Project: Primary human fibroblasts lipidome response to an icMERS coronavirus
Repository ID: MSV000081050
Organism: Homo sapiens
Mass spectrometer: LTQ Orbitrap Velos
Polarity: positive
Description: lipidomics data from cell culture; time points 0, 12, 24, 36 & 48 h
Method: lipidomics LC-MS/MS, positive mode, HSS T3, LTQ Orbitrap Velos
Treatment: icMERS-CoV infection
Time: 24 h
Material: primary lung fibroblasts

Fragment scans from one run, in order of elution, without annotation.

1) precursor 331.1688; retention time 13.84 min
# mz, norm. int.
295.223, 1.00
313.197, 0.73
271.187, 0.67
253.016, 0.14
275.271, 0.11
255.062, 0.11
270.245, 0.09
211.193, 0.07
217.124, 0.07
314.026, 0.06
207.146, 0.05
175.153, 0.05
177.073, 0.04
243.166, 0.04
303.248, 0.04
208.993, 0.04
246.947, 0.04
307.750, 0.04

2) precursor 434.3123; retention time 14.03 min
# mz, norm. int.
417.341, 1.00
322.143, 0.57
416.396, 0.44
376.322, 0.43
322.987, 0.38
320.876, 0.37
426.349, 0.31
390.380, 0.29
211.040, 0.29
333.276, 0.25
374.240, 0.22
349.051, 0.21
140.181, 0.17
399.380, 0.16
300.222, 0.16
294.235, 0.15
325.124, 0.13
324.200, 0.13

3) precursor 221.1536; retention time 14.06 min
# mz, norm. int.
203.150, 1.00
165.111, 0.16
81.116, 0.15
99.103, 0.13
193.073, 0.11
164.099, 0.09
135.123, 0.09
147.067, 0.08
161.168, 0.06
123.146, 0.06
137.137, 0.05
179.140, 0.05
151.065, 0.05
149.117, 0.04
107.134, 0.03
133.127, 0.03
163.062, 0.03
121.152, 0.03

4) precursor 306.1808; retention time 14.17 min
# mz, norm. int.
223.077, 1.00
222.092, 0.60
288.232, 0.40
289.126, 0.29
184.167, 0.27
194.057, 0.13
207.189, 0.13
205.230, 0.13
270.200, 0.11
183.042, 0.11
221.064, 0.11
278.196, 0.09
232.168, 0.08
131.017, 0.08
185.189, 0.07
250.164, 0.06
214.193, 0.06
190.072, 0.06

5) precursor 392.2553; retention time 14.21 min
# mz, norm. int.
308.187, 1.00
307.184, 0.51
374.243, 0.25
306.180, 0.19
290.179, 0.03
207.113, 0.03
331.287, 0.02
222.100, 0.02
309.021, 0.02
261.709, 0.02
129.135, 0.02
136.161, 0.02

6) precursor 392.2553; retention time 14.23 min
# mz, norm. int.
374.328, 1.00
308.249, 0.24
307.260, 0.18
306.253, 0.05
290.235, 0.03

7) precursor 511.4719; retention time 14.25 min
# mz, norm. int.
493.444, 1.00
451.297, 0.75
311.280, 0.51
371.337, 0.47
426.038, 0.46
503.579, 0.45
494.560, 0.43
435.457, 0.33
467.341, 0.29
475.255, 0.23
353.295, 0.23
452.287, 0.23
423.422, 0.22
454.379, 0.22
427.143, 0.22
407.334, 0.21
466.358, 0.19
305.210, 0.19

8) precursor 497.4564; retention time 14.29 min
# mz, norm. int.
479.454, 1.00
480.328, 0.74
412.302, 0.61
297.240, 0.56
439.233, 0.49
381.044, 0.31
489.231, 0.30
453.253, 0.29
291.342, 0.22
385.361, 0.20
395.405, 0.19
237.226, 0.19
199.157, 0.19
415.311, 0.18
438.365, 0.18
454.844, 0.18
437.517, 0.17
365.302, 0.16

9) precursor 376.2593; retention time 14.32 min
# mz, norm. int.
358.338, 1.00
359.246, 0.17
293.257, 0.12
331.229, 0.12
330.330, 0.10
341.292, 0.08
292.081, 0.07
294.196, 0.06
302.200, 0.06
317.254, 0.04
295.297, 0.04
261.167, 0.04
256.224, 0.03
316.364, 0.03
334.204, 0.03
299.326, 0.03
318.151, 0.03
315.279, 0.02

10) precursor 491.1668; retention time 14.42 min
# mz, norm. int.
392.213, 1.00
473.293, 0.50
390.283, 0.27
431.403, 0.26
474.392, 0.11
378.324, 0.10
393.172, 0.10
384.852, 0.09
435.318, 0.09
475.267, 0.08
389.394, 0.08
417.230, 0.08
446.286, 0.08
482.778, 0.07
371.278, 0.07
445.397, 0.07
455.309, 0.07
128.874, 0.06

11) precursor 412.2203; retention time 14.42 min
# mz, norm. int.
355.150, 1.00
356.158, 0.54
412.220, 0.19
313.152, 0.17
257.090, 0.06
298.079, 0.04
271.093, 0.03
328.163, 0.03

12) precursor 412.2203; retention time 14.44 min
# mz, norm. int.
356.202, 1.00
355.226, 0.33
369.293, 0.14
313.315, 0.07
395.406, 0.05
357.247, 0.05
367.454, 0.04
394.487, 0.03

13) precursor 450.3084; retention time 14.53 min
# mz, norm. int.
392.258, 1.00
432.280, 0.12
387.048, 0.10
394.174, 0.09
433.364, 0.06
391.322, 0.05
309.343, 0.05
405.275, 0.05
414.428, 0.04
375.781, 0.04
393.286, 0.04
169.104, 0.03
275.104, 0.03
404.363, 0.02
226.932, 0.02
431.072, 0.02
377.417, 0.02

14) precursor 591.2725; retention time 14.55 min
# mz, norm. int.
582.583, 1.00
574.554, 0.96
533.319, 0.44
573.556, 0.42
552.907, 0.38
506.300, 0.34
531.203, 0.29
583.389, 0.27
453.072, 0.22
532.360, 0.21
459.752, 0.21
301.228, 0.20
471.069, 0.19
529.023, 0.18
478.442, 0.14
547.535, 0.14
507.088, 0.12
474.290, 0.12

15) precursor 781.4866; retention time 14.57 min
# mz, norm. int.
390.253, 1.00
723.527, 0.57
764.362, 0.52
736.029, 0.43
721.584, 0.36
747.264, 0.26
513.067, 0.25
719.078, 0.24
623.444, 0.24
544.906, 0.24
724.325, 0.22
763.267, 0.21
371.210, 0.21
693.362, 0.20
612.435, 0.19
332.048, 0.19
737.717, 0.18
750.592, 0.17

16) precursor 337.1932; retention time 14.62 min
# mz, norm. int.
319.315, 1.00
301.328, 0.30
283.350, 0.11
191.141, 0.08
281.143, 0.08
251.178, 0.08
177.122, 0.08
209.187, 0.07
179.098, 0.06
277.160, 0.06
263.296, 0.05
291.318, 0.05
125.126, 0.05
189.203, 0.05
223.273, 0.04
111.036, 0.04
135.092, 0.04
237.248, 0.04

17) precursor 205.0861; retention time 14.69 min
# mz, norm. int.
149.049, 1.00
135.034, 0.64
163.177, 0.46
187.136, 0.41
163.962, 0.40
121.030, 0.21
177.101, 0.20
145.112, 0.17
147.088, 0.17
188.165, 0.12
181.998, 0.12
121.998, 0.08
202.077, 0.07
159.150, 0.06
122.929, 0.05
162.141, 0.04

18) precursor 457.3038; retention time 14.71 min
# mz, norm. int.
399.353, 1.00
439.396, 0.32
372.208, 0.23
440.425, 0.16
449.377, 0.13
397.237, 0.12
373.117, 0.09
383.400, 0.09
309.377, 0.09
311.282, 0.09
448.487, 0.09
415.327, 0.07
255.273, 0.07
286.310, 0.07
237.181, 0.06
367.369, 0.05
123.009, 0.05
346.128, 0.05

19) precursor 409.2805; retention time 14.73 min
# mz, norm. int.
391.301, 1.00
349.307, 0.18
409.280, 0.16
335.326, 0.15
392.413, 0.15
287.212, 0.14
353.392, 0.13
373.072, 0.11
293.107, 0.10
331.222, 0.10
233.259, 0.09
363.374, 0.09
153.052, 0.08
120.906, 0.07
321.306, 0.07
283.226, 0.07
351.239, 0.06
279.216, 0.05

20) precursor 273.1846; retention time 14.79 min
# mz, norm. int.
255.198, 1.00
217.173, 0.14
256.183, 0.05
149.035, 0.05
203.175, 0.03
157.161, 0.02
175.119, 0.02

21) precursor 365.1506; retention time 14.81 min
# mz, norm. int.
347.355, 1.00
305.332, 0.70
149.075, 0.18
329.399, 0.16
319.393, 0.14
291.230, 0.12
309.259, 0.11
123.065, 0.10
253.311, 0.09
320.208, 0.09
323.317, 0.09
321.179, 0.07
356.264, 0.07
263.308, 0.06
225.084, 0.06
247.153, 0.06
207.194, 0.06
249.272, 0.06

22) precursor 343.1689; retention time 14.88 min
# mz, norm. int.
325.218, 1.00
240.237, 0.46
205.017, 0.30
223.029, 0.26
298.179, 0.25
105.005, 0.24
243.117, 0.19
287.343, 0.15
313.126, 0.15
326.275, 0.14
315.241, 0.14
239.151, 0.13
283.244, 0.12
237.187, 0.12
219.014, 0.10
203.238, 0.09
221.159, 0.09
247.088, 0.09

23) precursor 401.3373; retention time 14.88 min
# mz, norm. int.
401.343, 1.00
199.073, 0.53
201.078, 0.49
200.076, 0.43
301.166, 0.24
143.011, 0.15
383.327, 0.15
356.207, 0.11
101.095, 0.11
128.953, 0.10
300.166, 0.09
103.099, 0.07
302.827, 0.07
293.160, 0.07
361.958, 0.07
247.797, 0.06

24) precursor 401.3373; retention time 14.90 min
# mz, norm. int.
301.169, 1.00
300.160, 0.42
383.447, 0.18
299.161, 0.15
356.354, 0.15
201.035, 0.13
199.068, 0.11
283.284, 0.08
384.359, 0.07
355.390, 0.06
200.120, 0.06
345.206, 0.05
365.434, 0.04
393.333, 0.03
302.216, 0.02
257.287, 0.02

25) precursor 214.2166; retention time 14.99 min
# mz, norm. int.
71.099, 1.00
57.063, 0.51
85.117, 0.38
154.187, 0.33
158.012, 0.28
169.198, 0.24
99.084, 0.21
197.128, 0.10
187.121, 0.06
127.057, 0.05
136.142, 0.04
60.092, 0.03
157.084, 0.03
108.083, 0.03
156.138, 0.03
123.129, 0.02

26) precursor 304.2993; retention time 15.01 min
# mz, norm. int.
212.198, 1.00
286.272, 0.62
287.189, 0.58
248.202, 0.34
263.166, 0.22
244.214, 0.21
183.114, 0.20
234.215, 0.17
213.199, 0.15
258.181, 0.11
272.321, 0.10
182.123, 0.09
165.045, 0.09
261.281, 0.07
177.166, 0.07
274.177, 0.07
207.078, 0.07
276.260, 0.07

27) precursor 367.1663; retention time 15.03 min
# mz, norm. int.
349.354, 1.00
309.141, 0.86
340.246, 0.19
307.305, 0.17
239.261, 0.09
331.402, 0.09
311.159, 0.08
245.294, 0.06
263.159, 0.05
160.092, 0.05
249.191, 0.05
163.100, 0.05
321.363, 0.04
337.338, 0.04
165.195, 0.04
161.051, 0.04
291.364, 0.04
324.951, 0.04

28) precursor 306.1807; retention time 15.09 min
# mz, norm. int.
223.195, 1.00
222.036, 0.37
250.188, 0.27
289.303, 0.15
135.164, 0.10
151.028, 0.10
183.166, 0.10
246.166, 0.09
270.311, 0.09
178.100, 0.08
139.155, 0.07
297.821, 0.07
248.170, 0.07
93.101, 0.06
265.138, 0.06
221.225, 0.05
149.060, 0.05
212.199, 0.05

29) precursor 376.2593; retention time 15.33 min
# mz, norm. int.
358.264, 1.00
359.333, 0.23
293.258, 0.21
357.405, 0.18
294.272, 0.16
303.306, 0.15
341.273, 0.15
289.225, 0.14
302.231, 0.11
316.264, 0.11
271.256, 0.10
320.235, 0.10
331.159, 0.10
318.274, 0.09
275.823, 0.08
270.133, 0.06
334.137, 0.06
192.095, 0.06

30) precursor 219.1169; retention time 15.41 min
# mz, norm. int.
91.021, 1.00
140.982, 0.31
135.085, 0.12
178.006, 0.11
201.109, 0.10
191.164, 0.10
149.106, 0.07
177.126, 0.05
163.062, 0.05
123.155, 0.04
121.044, 0.03
105.008, 0.02
173.113, 0.02

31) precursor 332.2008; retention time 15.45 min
# mz, norm. int.
314.346, 1.00
315.197, 0.57
218.948, 0.37
297.313, 0.25
149.102, 0.17
269.116, 0.15
244.169, 0.15
272.096, 0.14
287.305, 0.13
189.161, 0.13
304.342, 0.11
169.041, 0.08
250.247, 0.08
247.180, 0.08
135.132, 0.08
163.160, 0.08
276.133, 0.07
109.144, 0.06

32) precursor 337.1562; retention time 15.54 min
# mz, norm. int.
319.276, 1.00
301.370, 0.13
292.291, 0.09
279.100, 0.09
149.105, 0.08
305.367, 0.07
263.252, 0.07
191.195, 0.06
209.214, 0.06
151.098, 0.06
277.231, 0.05
193.176, 0.04
173.104, 0.04
295.173, 0.04
281.178, 0.04
291.292, 0.03
213.198, 0.03
211.203, 0.03

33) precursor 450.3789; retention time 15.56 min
# mz, norm. int.
433.379, 1.00
289.146, 0.20
145.002, 0.14
432.447, 0.10
361.249, 0.06
217.039, 0.05

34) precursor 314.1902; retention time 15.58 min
# mz, norm. int.
297.245, 1.00
296.329, 0.30
219.157, 0.29
105.047, 0.03
279.324, 0.02
185.229, 0.02

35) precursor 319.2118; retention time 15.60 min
# mz, norm. int.
263.156, 1.00
197.155, 0.20
207.091, 0.20
301.255, 0.14
245.207, 0.04
273.317, 0.03
165.062, 0.03
261.302, 0.02
302.178, 0.02

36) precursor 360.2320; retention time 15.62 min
# mz, norm. int.
342.283, 1.00
315.259, 0.56
343.355, 0.32
230.100, 0.29
257.009, 0.26
297.148, 0.20
299.170, 0.17
304.249, 0.17
228.962, 0.16
286.281, 0.16
274.930, 0.15
318.934, 0.15
325.321, 0.14
305.137, 0.14
301.152, 0.14
107.029, 0.14
123.037, 0.13
223.114, 0.13

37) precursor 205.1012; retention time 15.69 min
# mz, norm. int.
135.111, 1.00
202.134, 0.74
149.041, 0.67
163.043, 0.43
187.187, 0.31
188.010, 0.27
203.094, 0.23
109.033, 0.23
164.071, 0.19
201.099, 0.14
197.112, 0.13
145.123, 0.10
157.157, 0.08
200.011, 0.08
197.959, 0.07
121.049, 0.07
193.876, 0.02

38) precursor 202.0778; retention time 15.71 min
# mz, norm. int.
202.078, 1.00
142.159, 0.17
184.206, 0.01
146.154, 0.01
173.097, 0.01

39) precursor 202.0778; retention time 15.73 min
# mz, norm. int.
142.022, 1.00
184.152, 0.85
184.953, 0.57
200.011, 0.12
163.113, 0.07
72.038, 0.05

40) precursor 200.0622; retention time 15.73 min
# mz, norm. int.
200.062, 1.00
200.201, 0.13
200.237, 0.06
199.054, 0.03
200.161, 0.01
200.100, 0.01
199.148, 0.01
200.126, 0.01
199.111, 0.01
199.177, 0.01
200.023, 0.01
200.134, 0.01
200.031, 0.01

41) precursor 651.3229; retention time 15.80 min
# mz, norm. int.
633.459, 1.00
591.518, 0.73
594.268, 0.43
634.423, 0.37
357.235, 0.30
388.367, 0.29
510.419, 0.28
636.496, 0.27
593.594, 0.27
493.548, 0.25
539.515, 0.23
565.994, 0.22
607.500, 0.21
199.199, 0.21
337.185, 0.21
468.511, 0.20
558.171, 0.19
616.463, 0.17

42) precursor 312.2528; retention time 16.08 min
# mz, norm. int.
294.249, 1.00
295.292, 0.30
183.045, 0.29
234.075, 0.18
281.244, 0.16
266.255, 0.11
207.126, 0.11
253.260, 0.11
256.116, 0.10
105.042, 0.07
254.215, 0.07
276.332, 0.06
191.089, 0.06
217.212, 0.05
142.086, 0.05
243.187, 0.05
128.944, 0.05
297.025, 0.05

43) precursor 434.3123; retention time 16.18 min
# mz, norm. int.
417.309, 1.00
416.307, 0.97
322.991, 0.94
376.264, 0.47
371.436, 0.37
360.441, 0.29
374.335, 0.27
349.253, 0.22
321.026, 0.22
389.233, 0.19
391.047, 0.16
321.996, 0.14
388.319, 0.12
357.191, 0.12
419.088, 0.11
363.041, 0.11
209.058, 0.10
221.243, 0.10

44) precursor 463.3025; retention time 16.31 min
# mz, norm. int.
405.284, 1.00
454.826, 0.35
445.321, 0.23
446.267, 0.19
455.434, 0.14
403.349, 0.08
370.845, 0.06
376.318, 0.06
427.380, 0.04
419.494, 0.03
402.371, 0.03
164.869, 0.03
378.010, 0.02
422.293, 0.02
325.284, 0.02

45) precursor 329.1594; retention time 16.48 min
# mz, norm. int.
98.984, 1.00
268.263, 0.98
187.111, 0.32
209.096, 0.30
226.885, 0.20
174.992, 0.16
269.190, 0.13
128.953, 0.11
311.202, 0.10
149.061, 0.08
281.272, 0.07
129.018, 0.07
299.699, 0.07
258.133, 0.07
311.179, 0.06
316.091, 0.06
166.047, 0.06
156.079, 0.06

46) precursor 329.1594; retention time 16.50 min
# mz, norm. int.
273.075, 1.00
269.182, 0.31
268.311, 0.31
252.995, 0.28
213.104, 0.25
251.092, 0.17
311.299, 0.15
216.993, 0.12
187.141, 0.10
156.971, 0.07
259.231, 0.06
209.089, 0.05
174.943, 0.05
312.371, 0.04
207.153, 0.04
255.208, 0.04
244.972, 0.03
287.160, 0.03

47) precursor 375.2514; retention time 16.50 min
# mz, norm. int.
291.194, 1.00
375.251, 0.29
207.137, 0.09
318.181, 0.08
274.168, 0.05
259.144, 0.04
332.233, 0.04
255.232, 0.04
234.123, 0.04
190.110, 0.03

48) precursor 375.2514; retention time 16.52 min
# mz, norm. int.
291.231, 1.00
274.158, 0.62
259.165, 0.33
317.273, 0.19
318.249, 0.16
292.180, 0.10
357.351, 0.09
331.384, 0.05
358.379, 0.04
275.274, 0.04
217.124, 0.04
330.350, 0.04
256.319, 0.03
270.312, 0.03
290.318, 0.03
232.180, 0.02
319.339, 0.02
302.310, 0.02

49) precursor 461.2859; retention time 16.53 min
# mz, norm. int.
255.138, 1.00
149.060, 0.68
128.953, 0.59
380.909, 0.48
250.298, 0.46
288.850, 0.42
325.023, 0.41
249.151, 0.40
246.884, 0.40
361.250, 0.40
265.984, 0.38
262.331, 0.36
156.022, 0.36

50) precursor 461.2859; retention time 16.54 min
# mz, norm. int.
443.453, 1.00
348.363, 0.53
339.287, 0.42
415.305, 0.38
444.367, 0.31
401.314, 0.26
321.300, 0.23
419.243, 0.21
323.147, 0.20
442.354, 0.20
403.349, 0.18
349.312, 0.17
340.243, 0.16
341.255, 0.15
434.868, 0.14
346.720, 0.11
426.438, 0.11
140.130, 0.11

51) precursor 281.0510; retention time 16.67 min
# mz, norm. int.
263.171, 1.00
245.236, 0.37
223.051, 0.15
264.118, 0.12
155.072, 0.08
211.049, 0.08
205.220, 0.07
239.246, 0.07
221.246, 0.07
165.189, 0.06
197.180, 0.06
123.145, 0.06
109.098, 0.06
183.179, 0.05
225.126, 0.05
97.111, 0.05
163.177, 0.05
111.054, 0.05

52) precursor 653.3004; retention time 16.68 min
# mz, norm. int.
653.299, 1.00
597.237, 0.63
541.175, 0.37
579.225, 0.12
165.090, 0.07
523.158, 0.05
551.231, 0.05
315.271, 0.02
408.650, 0.02
641.271, 0.02
151.923, 0.02
219.275, 0.02
121.025, 0.02
130.891, 0.02
322.808, 0.02
124.968, 0.02
412.937, 0.02
338.123, 0.02

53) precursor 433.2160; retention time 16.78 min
# mz, norm. int.
193.101, 1.00
98.984, 0.26
105.033, 0.21
115.054, 0.10
210.951, 0.06
208.953, 0.04
170.142, 0.02
128.953, 0.02

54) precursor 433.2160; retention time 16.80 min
# mz, norm. int.
415.242, 1.00
104.896, 0.42
309.244, 0.35
424.737, 0.20
320.889, 0.20
322.836, 0.14
313.230, 0.09
193.086, 0.08
425.400, 0.05
416.427, 0.05
209.068, 0.05
318.912, 0.04
374.245, 0.03
340.324, 0.03
170.140, 0.03
390.125, 0.02
377.306, 0.02
397.355, 0.02

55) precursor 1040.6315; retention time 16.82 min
# mz, norm. int.
1023.811, 1.00
919.610, 0.39
477.397, 0.17
329.200, 0.13
1023.001, 0.07
979.815, 0.04
265.126, 0.03
353.246, 0.03
485.437, 0.03
955.540, 0.03
815.576, 0.03
397.255, 0.03
521.430, 0.03
417.310, 0.02
311.164, 0.02
640.296, 0.02
251.289, 0.02
253.194, 0.02

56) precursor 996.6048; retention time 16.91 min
# mz, norm. int.
979.651, 1.00
875.619, 0.28
329.201, 0.10
477.391, 0.07
935.702, 0.03
441.406, 0.03
251.093, 0.03
697.470, 0.02
309.210, 0.02
415.292, 0.02

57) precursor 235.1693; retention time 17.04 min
# mz, norm. int.
217.204, 1.00
178.988, 0.43
151.122, 0.43
165.085, 0.38
207.150, 0.29
107.134, 0.20
97.123, 0.19
163.200, 0.16
161.126, 0.15
95.010, 0.13
111.068, 0.12
167.056, 0.11
113.086, 0.11
105.142, 0.10
147.068, 0.09
137.010, 0.05
134.981, 0.05
85.093, 0.05

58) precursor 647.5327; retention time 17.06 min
# mz, norm. int.
535.412, 1.00
508.505, 0.71
600.629, 0.36
526.562, 0.10
629.547, 0.10
562.383, 0.09
396.359, 0.08
536.505, 0.06
460.541, 0.05
140.041, 0.04
630.449, 0.03
563.379, 0.03
546.362, 0.02
509.475, 0.02

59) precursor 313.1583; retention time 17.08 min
# mz, norm. int.
295.195, 1.00
217.086, 0.74
235.113, 0.38
90.998, 0.22
284.331, 0.14
149.055, 0.08
217.937, 0.04
267.328, 0.04
191.205, 0.03
271.111, 0.02
281.240, 0.02
207.210, 0.02
236.000, 0.02

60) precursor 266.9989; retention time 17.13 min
# mz, norm. int.
249.243, 1.00
221.168, 0.16
209.240, 0.15
248.312, 0.15
211.216, 0.15
151.199, 0.14
165.146, 0.11
169.198, 0.10
191.172, 0.10
125.153, 0.08
225.241, 0.08
155.147, 0.08
208.241, 0.07
207.236, 0.07
182.220, 0.06
123.116, 0.05
185.111, 0.05
161.132, 0.05

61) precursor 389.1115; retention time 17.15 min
# mz, norm. int.
371.197, 1.00
372.184, 0.38
380.692, 0.33
329.248, 0.23
233.248, 0.17
347.186, 0.16
223.065, 0.15
333.210, 0.13
344.383, 0.11
304.205, 0.11
151.189, 0.09
247.217, 0.09
275.084, 0.09
357.386, 0.09
123.126, 0.08
345.397, 0.08
304.919, 0.07
331.230, 0.07

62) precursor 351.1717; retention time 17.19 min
# mz, norm. int.
351.172, 1.00
109.101, 0.14
128.953, 0.14
333.277, 0.12
149.059, 0.10
123.117, 0.09
268.894, 0.08
149.134, 0.06
95.086, 0.06
123.081, 0.05
295.175, 0.05
97.891, 0.05
240.084, 0.05
345.400, 0.04
184.101, 0.04

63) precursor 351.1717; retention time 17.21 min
# mz, norm. int.
333.275, 1.00
287.145, 0.11
295.161, 0.10
219.204, 0.10
305.250, 0.10
315.367, 0.09
209.118, 0.09
293.178, 0.08
205.130, 0.08
334.357, 0.08
332.192, 0.07
189.141, 0.07
291.114, 0.07
277.266, 0.06
193.190, 0.06
137.094, 0.05
197.163, 0.05
261.054, 0.05

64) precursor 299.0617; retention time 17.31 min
# mz, norm. int.
109.101, 1.00
243.137, 0.84
270.278, 0.80
282.281, 0.75

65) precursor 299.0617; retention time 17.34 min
# mz, norm. int.
281.232, 1.00
282.762, 0.82
239.122, 0.16
253.212, 0.14
257.141, 0.12
199.159, 0.10
243.133, 0.09
207.244, 0.09
221.222, 0.09
270.289, 0.06
245.242, 0.06
193.204, 0.06
111.101, 0.05
203.232, 0.04
215.087, 0.04
163.063, 0.04
149.128, 0.04
161.197, 0.04

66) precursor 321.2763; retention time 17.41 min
# mz, norm. int.
209.069, 1.00
303.235, 0.72
263.215, 0.14
163.111, 0.11
165.095, 0.09
149.024, 0.07
279.136, 0.07
210.048, 0.07
265.141, 0.06
147.109, 0.06
245.157, 0.05
177.113, 0.05
237.130, 0.05
203.082, 0.05
275.246, 0.05
235.279, 0.05
219.201, 0.04
125.105, 0.04

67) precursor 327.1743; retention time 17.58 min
# mz, norm. int.
207.091, 1.00
251.027, 0.28
309.350, 0.17
225.184, 0.11
267.111, 0.07
207.980, 0.04
271.138, 0.03
249.182, 0.03
285.225, 0.03
281.253, 0.03
183.215, 0.03
205.086, 0.03
308.672, 0.03
291.300, 0.03
269.267, 0.03
105.074, 0.02
223.127, 0.02
231.112, 0.02

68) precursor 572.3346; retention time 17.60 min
# mz, norm. int.
184.021, 1.00
554.380, 0.20
555.484, 0.18
511.357, 0.03
517.328, 0.03
487.130, 0.02
526.386, 0.02
537.574, 0.02

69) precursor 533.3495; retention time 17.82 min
# mz, norm. int.
392.390, 1.00
515.527, 0.52
477.327, 0.44
473.396, 0.42
443.367, 0.40
391.344, 0.39
488.467, 0.33
475.242, 0.32
525.317, 0.31
390.409, 0.30
497.328, 0.30
524.377, 0.28
516.311, 0.28
435.403, 0.19
325.212, 0.19
431.366, 0.19
474.309, 0.17
505.263, 0.16

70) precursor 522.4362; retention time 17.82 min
# mz, norm. int.
184.073, 1.00
145.122, 0.18
128.954, 0.08
365.178, 0.07
498.074, 0.06
421.241, 0.06
229.230, 0.05
140.863, 0.05
213.244, 0.05
104.108, 0.05
125.139, 0.05

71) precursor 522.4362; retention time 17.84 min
# mz, norm. int.
505.415, 1.00
289.119, 0.22
145.049, 0.13
504.317, 0.09
361.198, 0.08
433.308, 0.06
217.098, 0.05
477.257, 0.03

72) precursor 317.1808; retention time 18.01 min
# mz, norm. int.
118.021, 1.00
299.348, 0.67
117.060, 0.56
195.221, 0.45
275.280, 0.28
119.086, 0.25
149.048, 0.20
233.168, 0.18
300.296, 0.17
261.318, 0.16
243.238, 0.15
194.152, 0.13
191.245, 0.13
205.237, 0.12
271.287, 0.11
193.245, 0.11
219.249, 0.10
203.224, 0.10

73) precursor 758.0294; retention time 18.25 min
# mz, norm. int.
281.063, 1.00
183.987, 0.90
503.241, 0.79
339.958, 0.67
673.104, 0.52
428.941, 0.52
642.130, 0.48
740.367, 0.41
649.118, 0.39
741.783, 0.32
698.086, 0.32
520.456, 0.32
722.337, 0.28
723.441, 0.28
692.432, 0.24
546.055, 0.24
676.996, 0.23
700.293, 0.23

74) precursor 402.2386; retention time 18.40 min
# mz, norm. int.
318.309, 1.00
283.338, 0.75
384.408, 0.64
385.355, 0.26
339.262, 0.22
317.310, 0.17
357.396, 0.17
346.001, 0.15
386.196, 0.14
99.067, 0.14
359.125, 0.12
300.278, 0.11
282.190, 0.10
342.234, 0.09
289.198, 0.07
360.325, 0.06
173.126, 0.06
259.192, 0.06
